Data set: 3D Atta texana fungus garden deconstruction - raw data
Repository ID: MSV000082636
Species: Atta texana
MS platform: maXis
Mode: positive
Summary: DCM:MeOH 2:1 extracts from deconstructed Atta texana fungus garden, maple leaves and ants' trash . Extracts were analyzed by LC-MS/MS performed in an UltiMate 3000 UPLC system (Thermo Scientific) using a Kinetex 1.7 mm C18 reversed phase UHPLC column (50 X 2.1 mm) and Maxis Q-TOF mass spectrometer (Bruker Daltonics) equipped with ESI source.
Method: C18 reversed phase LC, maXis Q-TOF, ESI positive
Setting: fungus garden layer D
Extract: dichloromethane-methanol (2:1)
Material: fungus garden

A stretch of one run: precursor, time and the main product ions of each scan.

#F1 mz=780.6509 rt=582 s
Ion m/z: 778.558; 737.597; 736.591; 735.589; 651.528; 623.460; 605.443; 577.459; 539.398; 522.396; 521.395; 410.270; 409.269; 392.258; 391.255; 297.144; 279.133; 251.136
rel. int.: 5; 5; 18; 22; 12; 9; 6; 5; 8; 23; 42; 8; 30; 24; 100; 7; 14; 12

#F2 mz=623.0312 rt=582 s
Ion m/z: 623.031; 558.016; 542.017; 541.023; 540.005; 477.988; 475.993; 455.994; 415.971; 413.967; 411.992; 393.973; 373.966; 333.945; 329.962; 289.937; 274.930; 269.940
rel. int.: 80; 28; 13; 12; 100; 36; 23; 12; 28; 43; 17; 35; 26; 18; 10; 16; 15; 15

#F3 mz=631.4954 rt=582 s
Ion m/z: 588.437; 587.443; 586.435; 532.383; 531.377; 530.373; 476.316; 475.314; 474.310; 419.250; 418.248
rel. int.: 5; 15; 39; 4; 29; 65; 5; 36; 100; 8; 24

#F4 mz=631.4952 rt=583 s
Ion m/z: 587.439; 586.439; 532.384; 531.378; 530.376; 476.322; 475.317; 474.314; 419.257; 418.251; 362.188
rel. int.: 10; 23; 5; 19; 57; 4; 33; 100; 6; 26; 6

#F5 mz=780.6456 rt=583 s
Ion m/z: 777.549; 736.589; 735.588; 652.536; 651.529; 623.466; 522.398; 521.393; 493.401; 410.275; 409.269; 392.264; 391.259; 363.266; 297.144; 279.135; 251.138; 233.125
rel. int.: 7; 14; 22; 5; 12; 11; 12; 52; 6; 5; 31; 27; 100; 8; 9; 22; 12; 5

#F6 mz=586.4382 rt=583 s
Ion m/z: 586.442; 531.375; 530.684; 530.372; 476.322; 475.315; 474.313; 419.247; 418.249; 363.196; 362.187; 349.205; 282.278; 230.104; 226.220; 191.104; 149.131; 137.079
rel. int.: 14; 10; 7; 32; 10; 55; 100; 24; 50; 11; 14; 7; 7; 9; 7; 7; 6; 8

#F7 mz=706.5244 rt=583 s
Ion m/z: 706.525; 604.458; 596.411; 595.401; 594.399; 550.418; 548.388; 482.268; 474.321; 400.253; 390.189; 380.203; 363.201; 362.194; 306.129; 290.139; 260.124; 184.099
rel. int.: 100; 7; 8; 22; 47; 6; 8; 8; 18; 6; 7; 7; 9; 26; 6; 6; 7; 9

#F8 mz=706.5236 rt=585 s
Ion m/z: 706.524; 703.515; 604.460; 595.400; 594.410; 548.381; 502.385; 492.336; 483.269; 482.267; 474.318; 436.272; 429.382; 418.249; 362.194; 344.186; 316.186; 288.119
rel. int.: 100; 13; 15; 11; 32; 16; 11; 8; 11; 15; 8; 11; 11; 13; 19; 8; 8; 11

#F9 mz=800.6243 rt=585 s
Ion m/z: 381.155; 342.164; 341.163; 339.145; 335.144; 307.082; 286.097; 285.095; 283.079; 279.118; 268.096; 267.086; 265.070; 249.075; 239.082; 223.097; 221.079; 217.091
rel. int.: 10; 10; 27; 11; 9; 18; 15; 100; 19; 9; 11; 67; 22; 24; 9; 13; 16; 9

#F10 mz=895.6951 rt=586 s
Ion m/z: 895.694; 893.552; 616.265; 615.257; 541.245; 540.244; 539.240; 436.233; 434.216; 381.172; 380.170; 363.161; 362.161; 360.144; 344.151; 316.155; 290.173; 288.157
rel. int.: 9; 11; 9; 17; 6; 38; 100; 20; 3; 5; 41; 5; 35; 8; 10; 11; 9; 4

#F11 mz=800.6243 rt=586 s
Ion m/z: 540.397; 480.332; 410.261; 368.205; 350.192; 341.160; 339.147; 325.091; 307.080; 285.098; 283.084; 268.087; 267.087; 266.070; 265.069; 257.101; 249.075; 221.079
rel. int.: 8; 12; 24; 8; 14; 27; 8; 8; 9; 76; 15; 13; 100; 12; 25; 7; 17; 15

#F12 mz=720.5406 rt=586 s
Ion m/z: 720.538; 610.421; 609.420; 608.414; 564.438; 548.388; 497.293; 496.289; 452.304; 436.270; 392.279; 390.262; 346.272; 324.148; 280.149; 278.138; 234.147; 232.136
rel. int.: 100; 7; 12; 41; 10; 16; 7; 22; 13; 16; 14; 8; 7; 11; 7; 21; 10; 7

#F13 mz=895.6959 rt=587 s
Ion m/z: 895.688; 893.550; 616.262; 615.255; 541.246; 540.244; 539.240; 436.230; 381.171; 380.169; 378.151; 363.165; 362.160; 360.143; 344.148; 334.166; 316.156; 290.172
rel. int.: 5; 10; 7; 18; 8; 39; 100; 14; 5; 33; 4; 6; 32; 6; 6; 5; 5; 5

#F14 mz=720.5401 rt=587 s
Ion m/z: 720.542; 678.520; 610.409; 609.418; 608.417; 548.392; 497.297; 496.289; 452.299; 437.270; 436.271; 390.256; 384.168; 324.144; 278.141; 260.127; 232.135; 218.120
rel. int.: 100; 5; 5; 20; 56; 16; 8; 36; 10; 5; 13; 6; 6; 20; 17; 7; 8; 6

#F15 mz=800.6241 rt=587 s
Ion m/z: 540.387; 428.265; 410.254; 350.201; 342.155; 341.158; 340.148; 285.096; 283.085; 279.085; 268.087; 267.087; 265.070; 249.075; 247.056; 223.098; 221.085; 219.063
rel. int.: 8; 10; 23; 16; 9; 17; 11; 68; 10; 9; 14; 100; 46; 19; 13; 10; 27; 10

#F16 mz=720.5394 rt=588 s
Ion m/z: 720.543; 609.413; 608.417; 548.398; 496.294; 452.309; 450.286; 437.290; 436.284; 391.267; 390.266; 384.156; 346.272; 324.142; 278.143; 234.150; 218.117; 216.138
rel. int.: 100; 19; 61; 13; 30; 5; 7; 6; 8; 9; 17; 6; 7; 21; 22; 6; 6; 5

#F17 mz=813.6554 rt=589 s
Ion m/z: 611.476; 610.470; 555.410; 554.404; 526.404; 508.402; 498.348; 481.336; 480.332; 442.280; 425.274; 424.268; 397.275; 396.272; 368.208; 351.198; 350.197; 238.071
rel. int.: 11; 24; 23; 78; 11; 16; 11; 22; 100; 18; 15; 71; 13; 28; 42; 20; 53; 21

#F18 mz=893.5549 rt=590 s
Ion m/z: 893.555; 616.262; 615.257; 541.246; 540.246; 539.242; 436.231; 380.169; 362.159; 360.146; 334.164
rel. int.: 13; 7; 18; 8; 36; 100; 4; 12; 13; 4; 3

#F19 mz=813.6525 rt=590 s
Ion m/z: 610.462; 555.408; 554.408; 481.334; 480.332; 442.278; 425.274; 424.271; 396.275; 368.208; 351.199; 350.197; 312.146; 294.132; 284.149; 266.137; 238.073; 210.077
rel. int.: 20; 16; 63; 17; 76; 27; 36; 100; 24; 36; 20; 64; 12; 12; 11; 14; 18; 17

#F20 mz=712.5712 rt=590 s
Ion m/z: 453.334; 425.256; 353.202; 313.121; 296.114; 295.114; 257.064; 241.061; 240.059; 239.055; 222.043; 221.046; 219.138; 211.056; 195.062; 177.055; 150.059; 149.061
rel. int.: 4; 6; 3; 7; 4; 10; 11; 5; 4; 100; 4; 25; 3; 3; 6; 12; 6; 16

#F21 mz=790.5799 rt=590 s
Ion m/z: 790.576; 788.584; 787.582; 786.589; 729.546; 680.454; 678.449; 577.364; 566.319; 548.400; 547.409; 506.311; 464.263; 351.218; 348.182; 319.183; 219.137; 99.078
rel. int.: 100; 10; 16; 12; 6; 8; 12; 6; 7; 7; 6; 9; 7; 7; 19; 7; 6; 7

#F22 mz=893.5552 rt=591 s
Ion m/z: 893.552; 616.264; 615.256; 541.247; 540.244; 539.241; 380.170; 362.159
rel. int.: 15; 8; 14; 6; 37; 100; 8; 13

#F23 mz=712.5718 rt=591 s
Ion m/z: 313.127; 295.115; 257.067; 241.063; 240.058; 239.054; 221.043; 211.055; 195.064; 177.051; 149.060
rel. int.: 12; 13; 14; 3; 16; 100; 18; 6; 9; 6; 16

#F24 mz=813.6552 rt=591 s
Ion m/z: 610.471; 555.408; 554.404; 481.333; 480.332; 442.278; 425.272; 424.268; 396.274; 368.207; 350.197; 336.145; 322.203; 312.145; 294.136; 284.148; 238.071; 210.077
rel. int.: 14; 26; 59; 28; 73; 25; 20; 100; 15; 27; 47; 14; 16; 15; 21; 10; 15; 14

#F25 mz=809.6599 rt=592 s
Ion m/z: 554.410; 480.330; 442.285; 424.269; 396.274; 368.207; 350.197; 337.146; 336.144; 334.122; 318.131; 312.144; 294.129; 290.139; 284.147; 246.148; 244.130; 238.074
rel. int.: 28; 52; 14; 91; 23; 23; 34; 21; 100; 12; 17; 14; 14; 47; 12; 37; 18; 18

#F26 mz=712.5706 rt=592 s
Ion m/z: 313.133; 295.116; 259.080; 257.065; 241.067; 240.057; 239.055; 222.047; 221.045; 211.056; 195.064; 193.050; 177.053; 150.066; 149.059
rel. int.: 12; 13; 3; 12; 13; 17; 100; 4; 38; 3; 12; 7; 9; 3; 15

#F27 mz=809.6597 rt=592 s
Ion m/z: 554.403; 480.329; 424.268; 392.205; 368.205; 337.150; 336.143; 334.128; 318.134; 312.144; 308.147; 294.130; 292.153; 290.136; 274.146; 246.149; 244.131; 169.048
rel. int.: 22; 18; 45; 18; 13; 13; 100; 11; 15; 11; 12; 13; 13; 43; 13; 31; 24; 13

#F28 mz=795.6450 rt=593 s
Ion m/z: 795.653; 793.587; 791.567; 397.206; 396.198; 378.192; 340.140; 334.194; 323.134; 322.129; 304.119; 294.131; 279.147; 278.137; 265.068; 250.143; 250.110; 232.135
rel. int.: 12; 10; 12; 11; 17; 12; 24; 10; 10; 81; 51; 21; 19; 100; 13; 18; 12; 18

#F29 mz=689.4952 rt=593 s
Ion m/z: 689.495; 633.423; 591.494; 581.405; 580.403; 579.392; 578.374; 577.372; 466.247; 465.244; 290.136; 258.081; 241.069; 237.177; 223.061; 197.078; 195.067; 169.080
rel. int.: 100; 3; 2; 2; 5; 10; 10; 19; 4; 11; 3; 2; 10; 2; 5; 2; 2; 3

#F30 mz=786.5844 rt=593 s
Ion m/z: 786.584; 784.573; 681.561; 680.546; 678.455; 675.457; 674.465; 672.445; 568.411; 563.335; 562.335; 544.322; 337.145; 289.143; 282.111; 279.091; 235.100; 184.074
rel. int.: 100; 14; 3; 3; 3; 6; 10; 4; 3; 3; 2; 3; 3; 3; 3; 3; 4; 4

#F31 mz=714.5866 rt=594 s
Ion m/z: 315.144; 313.126; 297.132; 295.113; 257.064; 242.072; 241.070; 240.056; 239.054; 223.058; 221.045; 197.080; 195.067; 179.033; 177.053; 169.050; 151.074; 149.060
rel. int.: 14; 9; 16; 6; 6; 11; 100; 7; 46; 19; 32; 23; 19; 6; 11; 17; 8; 12

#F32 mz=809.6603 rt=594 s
Ion m/z: 809.666; 424.269; 392.205; 354.155; 337.145; 336.144; 334.128; 318.132; 316.117; 308.148; 294.137; 292.159; 291.141; 290.138; 274.144; 246.150; 244.133; 169.051
rel. int.: 8; 11; 12; 10; 12; 100; 12; 11; 9; 8; 6; 9; 10; 31; 9; 35; 15; 7

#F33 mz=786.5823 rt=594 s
Ion m/z: 786.583; 784.573; 680.550; 675.460; 674.461; 672.450; 563.344; 562.334; 560.316; 461.305; 391.260; 336.145; 281.099; 279.086; 241.068; 184.072; 173.152; 169.048
rel. int.: 100; 14; 3; 7; 10; 5; 2; 3; 2; 2; 2; 2; 2; 4; 1; 2; 2; 2

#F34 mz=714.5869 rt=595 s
Ion m/z: 315.143; 313.132; 297.132; 259.081; 257.064; 242.073; 241.069; 239.053; 223.062; 221.043; 198.083; 197.080; 195.063; 179.070; 179.032; 169.085; 169.049; 151.075
rel. int.: 4; 4; 8; 7; 4; 10; 100; 12; 15; 33; 5; 13; 15; 7; 5; 4; 19; 9

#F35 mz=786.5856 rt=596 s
Ion m/z: 786.580; 784.568; 737.584; 675.460; 674.464; 672.444; 563.339; 562.334; 544.314; 524.393; 523.397; 410.269; 409.274; 394.264; 393.262; 337.143; 297.146; 281.100
rel. int.: 100; 16; 3; 5; 11; 3; 2; 4; 2; 3; 2; 3; 2; 2; 3; 2; 2; 4

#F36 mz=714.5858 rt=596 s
Ion m/z: 425.254; 315.144; 313.128; 297.131; 259.079; 257.062; 242.075; 241.070; 240.060; 239.055; 223.059; 222.049; 221.044; 197.081; 195.063; 179.034; 169.050; 151.075
rel. int.: 6; 8; 11; 15; 9; 8; 9; 100; 5; 37; 27; 7; 90; 23; 24; 11; 19; 7

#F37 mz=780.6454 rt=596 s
Ion m/z: 736.585; 735.589; 652.533; 651.527; 623.457; 539.402; 522.397; 521.395; 493.399; 410.267; 409.268; 392.261; 391.258; 336.140; 297.143; 290.135; 279.134; 246.148
rel. int.: 14; 27; 6; 14; 8; 7; 22; 75; 8; 10; 44; 26; 100; 9; 8; 6; 19; 5

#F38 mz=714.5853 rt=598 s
Ion m/z: 313.127; 297.130; 295.119; 257.065; 242.076; 241.071; 240.060; 239.055; 223.060; 221.045; 197.082; 195.066; 179.070; 169.086; 169.047; 167.072; 151.076; 149.059
rel. int.: 9; 10; 18; 13; 16; 100; 11; 73; 21; 60; 27; 20; 7; 8; 15; 7; 8; 14

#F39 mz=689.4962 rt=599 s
Ion m/z: 689.494; 647.415; 591.356; 580.382; 579.382; 578.374; 577.370; 535.303; 479.233; 467.256; 466.253; 465.243; 353.121; 241.067; 197.080; 195.063; 169.050; 151.073
rel. int.: 100; 3; 5; 4; 18; 17; 40; 2; 4; 3; 4; 16; 3; 5; 3; 3; 3; 3

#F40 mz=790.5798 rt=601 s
Ion m/z: 790.580; 787.591; 786.565; 735.535; 680.439; 679.450; 678.454; 645.381; 566.350; 548.390; 521.310; 465.235; 445.282; 376.167; 328.266; 279.082; 215.103; 211.170
rel. int.: 100; 4; 6; 2; 2; 3; 14; 3; 3; 5; 3; 2; 2; 3; 2; 4; 2; 3

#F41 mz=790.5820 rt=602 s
Ion m/z: 790.581; 788.658; 787.580; 786.576; 729.519; 679.470; 678.452; 634.464; 574.444; 453.334; 407.331; 354.156; 279.087; 239.998; 193.087; 171.104; 147.081; 106.953
rel. int.: 100; 4; 4; 4; 4; 5; 12; 5; 4; 5; 3; 4; 6; 3; 4; 3; 3; 4

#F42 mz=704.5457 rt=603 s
Ion m/z: 704.543; 546.419; 463.283; 462.284; 435.296; 434.288; 416.277; 351.165; 350.160; 323.170; 322.166; 305.158; 304.155; 287.147; 286.144; 276.161; 245.117; 190.122
rel. int.: 32; 10; 14; 41; 16; 62; 10; 11; 41; 24; 100; 12; 75; 11; 79; 15; 35; 46

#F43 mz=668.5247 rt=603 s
Ion m/z: 624.453; 623.466; 607.464; 606.469; 605.457; 588.453; 579.480; 578.470; 577.479; 540.380; 539.381; 375.188; 339.159; 313.185; 203.071; 179.073; 173.131; 163.111
rel. int.: 13; 42; 22; 46; 100; 7; 11; 9; 10; 8; 7; 7; 30; 22; 11; 7; 11; 35

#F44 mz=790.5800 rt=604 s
Ion m/z: 790.580; 786.574; 758.506; 743.608; 679.442; 678.453; 578.380; 577.363; 549.389; 548.389; 508.327; 492.361; 464.271; 435.331; 394.188; 306.203; 245.135; 177.167
rel. int.: 100; 4; 4; 5; 5; 21; 6; 7; 6; 6; 5; 6; 6; 5; 4; 4; 5; 5

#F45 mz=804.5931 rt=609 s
Ion m/z: 804.593; 802.598; 802.560; 692.439; 648.478; 604.452; 536.354; 521.295; 520.329; 476.338; 390.185; 343.203; 311.217; 277.136; 207.102; 167.057; 107.968; 95.082
rel. int.: 100; 5; 4; 6; 7; 4; 4; 4; 4; 7; 6; 5; 4; 4; 4; 4; 6; 4

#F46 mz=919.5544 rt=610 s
Ion m/z: 919.560; 917.546; 904.558; 903.555; 901.544; 693.317; 692.319; 691.310; 679.314; 674.308; 673.299; 640.245; 639.245; 622.230; 621.236; 593.273; 591.261; 561.209
rel. int.: 46; 26; 23; 25; 21; 23; 31; 100; 27; 23; 27; 19; 49; 38; 98; 47; 25; 28

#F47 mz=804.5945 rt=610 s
Ion m/z: 804.598; 707.625; 693.472; 692.466; 648.479; 605.450; 604.461; 580.337; 536.344; 476.344; 396.284; 355.274; 311.210; 295.104; 273.171; 191.184; 173.156; 117.094
rel. int.: 100; 5; 5; 16; 4; 5; 10; 9; 5; 9; 5; 5; 7; 5; 5; 8; 10; 4

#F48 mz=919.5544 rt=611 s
Ion m/z: 919.552; 917.541; 904.565; 903.567; 902.540; 901.554; 692.327; 691.313; 679.305; 673.294; 640.245; 635.285; 621.244; 608.275; 594.283; 593.276; 591.260; 531.231
rel. int.: 59; 14; 17; 19; 14; 22; 32; 100; 16; 26; 11; 18; 15; 13; 30; 45; 11; 12

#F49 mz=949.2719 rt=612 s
Ion m/z: 431.088; 430.086; 429.086; 373.076; 361.029; 360.032; 359.026; 357.072; 356.070; 355.069; 300.059; 299.061; 295.104; 281.054; 241.096; 239.093; 225.042; 167.055
rel. int.: 12; 18; 61; 14; 13; 14; 53; 12; 26; 100; 18; 68; 11; 16; 10; 53; 29; 39

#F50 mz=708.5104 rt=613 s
Ion m/z: 665.460; 664.453; 663.454; 609.398; 608.394; 607.391; 553.336; 552.333; 551.328; 497.273; 496.270; 495.266; 440.204; 439.203
rel. int.: 7; 24; 42; 7; 29; 72; 7; 30; 100; 4; 28; 94; 4; 19

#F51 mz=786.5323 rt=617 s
Ion m/z: 663.457; 607.390; 551.322; 495.269; 125.084; 124.087; 123.093; 122.094
rel. int.: 4; 9; 6; 10; 23; 100; 5; 3

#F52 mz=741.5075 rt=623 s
Ion m/z: 741.508; 724.571; 577.412; 440.368; 439.390; 439.347; 422.358; 421.349; 408.318; 377.313; 350.252; 310.273; 309.125; 296.165; 269.104; 195.003; 189.160; 173.135
rel. int.: 100; 3; 3; 3; 4; 4; 3; 12; 5; 4; 3; 3; 3; 4; 5; 4; 4; 3

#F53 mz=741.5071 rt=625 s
Ion m/z: 741.507; 739.655; 738.638; 695.668; 597.495; 482.384; 446.400; 439.357; 439.314; 436.290; 421.353; 392.287; 391.290; 370.258; 250.175; 194.998; 188.990; 121.093
rel. int.: 100; 3; 3; 3; 3; 4; 3; 3; 3; 3; 7; 5; 5; 3; 6; 3; 3; 3

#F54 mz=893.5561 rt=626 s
Ion m/z: 893.554; 889.554; 616.267; 615.264; 612.266; 583.228; 552.235; 541.252; 540.247; 539.242
rel. int.: 23; 3; 12; 26; 5; 5; 4; 6; 36; 100

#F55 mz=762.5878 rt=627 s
Ion m/z: 762.584; 652.474; 651.460; 650.465; 607.478; 606.469; 604.462; 495.360; 494.346; 492.333; 449.351; 448.338; 392.286; 382.221; 336.215; 306.132; 288.117; 207.140
rel. int.: 100; 5; 9; 27; 15; 29; 8; 7; 27; 10; 8; 20; 5; 15; 19; 5; 5; 5

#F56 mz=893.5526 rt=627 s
Ion m/z: 893.554; 891.565; 890.556; 889.538; 616.262; 615.253; 612.259; 611.239; 610.240; 583.224; 555.231; 552.235; 541.248; 540.244; 539.241
rel. int.: 31; 4; 6; 5; 16; 23; 10; 5; 3; 10; 3; 5; 5; 38; 100

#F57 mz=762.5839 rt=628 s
Ion m/z: 762.589; 651.473; 650.467; 607.472; 606.471; 604.455; 495.349; 494.349; 492.329; 464.265; 448.341; 382.224; 380.218; 354.190; 337.219; 336.214; 324.141; 280.153
rel. int.: 100; 12; 19; 7; 22; 7; 10; 17; 8; 5; 19; 13; 6; 6; 9; 8; 5; 8

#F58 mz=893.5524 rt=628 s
Ion m/z: 893.544; 617.258; 616.251; 615.254; 614.248; 612.248; 611.240; 552.225; 541.245; 540.238; 539.239
rel. int.: 21; 5; 13; 26; 5; 4; 9; 3; 9; 27; 100

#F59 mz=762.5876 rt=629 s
Ion m/z: 762.585; 651.459; 650.458; 607.474; 606.467; 604.461; 548.396; 495.350; 494.340; 492.328; 448.340; 392.277; 380.201; 336.217; 324.141; 280.156; 278.139; 234.148
rel. int.: 100; 11; 30; 10; 36; 22; 10; 15; 32; 28; 18; 11; 20; 26; 15; 15; 10; 11

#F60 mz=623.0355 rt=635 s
Ion m/z: 623.032; 558.020; 541.009; 539.999; 493.363; 477.988; 475.991; 455.985; 415.970; 414.968; 413.975; 393.967; 331.951; 292.920; 289.936; 287.942; 274.956; 237.073
rel. int.: 88; 43; 46; 100; 15; 49; 23; 27; 28; 17; 35; 40; 17; 29; 25; 15; 14; 15

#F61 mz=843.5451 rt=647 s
Ion m/z: 843.544; 840.638; 789.651; 567.255; 566.244; 565.242; 522.254; 521.236; 505.283; 504.244; 503.249; 492.209; 429.461; 279.128; 256.177; 197.191; 173.154; 107.089
rel. int.: 11; 4; 5; 7; 28; 100; 17; 8; 6; 19; 52; 10; 4; 5; 5; 6; 4; 6

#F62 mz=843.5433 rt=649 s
Ion m/z: 843.548; 829.510; 613.465; 567.235; 566.252; 565.243; 564.238; 522.257; 521.248; 505.249; 504.248; 503.243; 491.215; 295.106; 164.067; 161.095; 133.099; 115.109
rel. int.: 7; 4; 4; 8; 29; 100; 4; 4; 15; 5; 25; 51; 5; 4; 3; 4; 5; 3

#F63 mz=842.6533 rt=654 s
Ion m/z: 842.642; 840.638; 730.519; 728.493; 567.247; 566.243; 565.244; 521.249; 504.252; 503.243; 477.279; 429.103; 378.228; 297.091; 288.276; 244.132; 205.119; 191.033
rel. int.: 100; 12; 13; 5; 5; 16; 34; 16; 11; 21; 4; 4; 5; 5; 4; 12; 5; 5

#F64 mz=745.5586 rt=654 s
Ion m/z: 745.559; 743.598; 743.534; 742.548; 674.557; 633.436; 562.492; 522.303; 521.312; 318.183; 311.198; 304.013; 297.072; 272.165; 241.070; 221.045; 195.137; 149.137
rel. int.: 100; 13; 7; 5; 7; 44; 6; 5; 20; 6; 6; 7; 7; 6; 5; 8; 6; 6

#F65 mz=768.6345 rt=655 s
Ion m/z: 396.334; 369.195; 351.184; 307.183; 289.098; 258.070; 257.067; 241.066; 240.063; 239.057; 231.089; 222.050; 221.044; 195.004; 177.058; 149.062; 121.102; 102.125
rel. int.: 7; 7; 9; 8; 8; 10; 72; 9; 31; 100; 7; 7; 48; 7; 15; 10; 7; 9

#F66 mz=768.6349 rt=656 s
Ion m/z: 437.353; 369.191; 261.190; 258.095; 258.065; 257.064; 241.075; 240.059; 239.055; 222.044; 221.047; 206.093; 195.002; 193.048; 177.057; 173.135; 150.067; 149.061
rel. int.: 4; 6; 4; 6; 12; 50; 11; 8; 100; 5; 18; 6; 7; 10; 8; 5; 4; 24

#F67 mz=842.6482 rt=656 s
Ion m/z: 842.648; 840.625; 840.537; 731.537; 730.518; 729.502; 728.522; 674.568; 673.552; 566.254; 565.243; 520.335; 503.243; 407.259; 389.264; 337.152; 203.171; 131.090
rel. int.: 100; 13; 4; 8; 9; 4; 6; 4; 7; 7; 11; 7; 11; 6; 5; 6; 4; 4

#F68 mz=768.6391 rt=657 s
Ion m/z: 765.603; 493.248; 407.363; 369.190; 257.066; 248.084; 241.071; 240.057; 239.054; 231.088; 229.193; 222.989; 221.047; 195.068; 178.053; 177.053; 170.130; 151.084
rel. int.: 7; 5; 5; 8; 22; 5; 5; 12; 100; 5; 5; 6; 17; 8; 5; 12; 7; 6

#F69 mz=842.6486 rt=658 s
Ion m/z: 842.651; 840.639; 734.524; 731.541; 730.522; 728.510; 675.568; 618.391; 565.242; 537.355; 503.239; 337.146; 323.300; 321.177; 251.096; 190.966; 190.901; 135.082
rel. int.: 100; 16; 4; 3; 9; 6; 4; 5; 4; 4; 12; 5; 3; 3; 3; 4; 4; 3

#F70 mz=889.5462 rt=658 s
Ion m/z: 887.556; 719.584; 612.260; 611.254; 610.282; 595.280; 595.242; 594.247; 593.241; 593.188; 592.227; 579.211; 561.236; 551.232; 550.222; 534.229; 533.218; 518.227
rel. int.: 16; 11; 22; 56; 11; 18; 16; 28; 100; 7; 9; 7; 9; 18; 9; 9; 32; 7

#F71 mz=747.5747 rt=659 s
Ion m/z: 747.570; 745.562; 637.462; 636.459; 635.450; 634.437; 633.441; 523.323; 522.315; 521.312; 463.277; 459.313; 442.270; 409.182; 335.219; 311.231; 241.082; 206.068
rel. int.: 100; 55; 5; 7; 32; 5; 15; 4; 5; 4; 3; 4; 3; 4; 4; 4; 4; 4

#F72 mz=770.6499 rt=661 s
Ion m/z: 424.374; 371.197; 353.192; 260.091; 257.064; 242.071; 241.070; 239.053; 223.055; 222.040; 221.042; 213.076; 197.083; 195.068; 179.070; 169.050; 151.078; 109.104
rel. int.: 6; 7; 6; 5; 6; 11; 100; 8; 8; 6; 13; 7; 14; 13; 15; 20; 8; 6

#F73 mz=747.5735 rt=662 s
Ion m/z: 747.577; 745.557; 744.559; 636.447; 635.444; 634.429; 633.423; 589.463; 523.324; 522.300; 521.304; 505.314; 443.359; 411.197; 241.064; 195.089; 195.061; 150.063
rel. int.: 100; 21; 1; 11; 23; 2; 3; 1; 11; 2; 2; 2; 1; 3; 2; 1; 3; 1

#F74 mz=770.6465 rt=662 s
Ion m/z: 371.207; 266.133; 261.091; 259.081; 257.061; 242.067; 241.071; 239.054; 227.129; 223.058; 221.045; 213.173; 197.078; 196.067; 179.077; 169.049; 165.161; 133.109
rel. int.: 9; 5; 5; 22; 8; 10; 100; 9; 5; 13; 23; 5; 6; 8; 4; 7; 6; 4
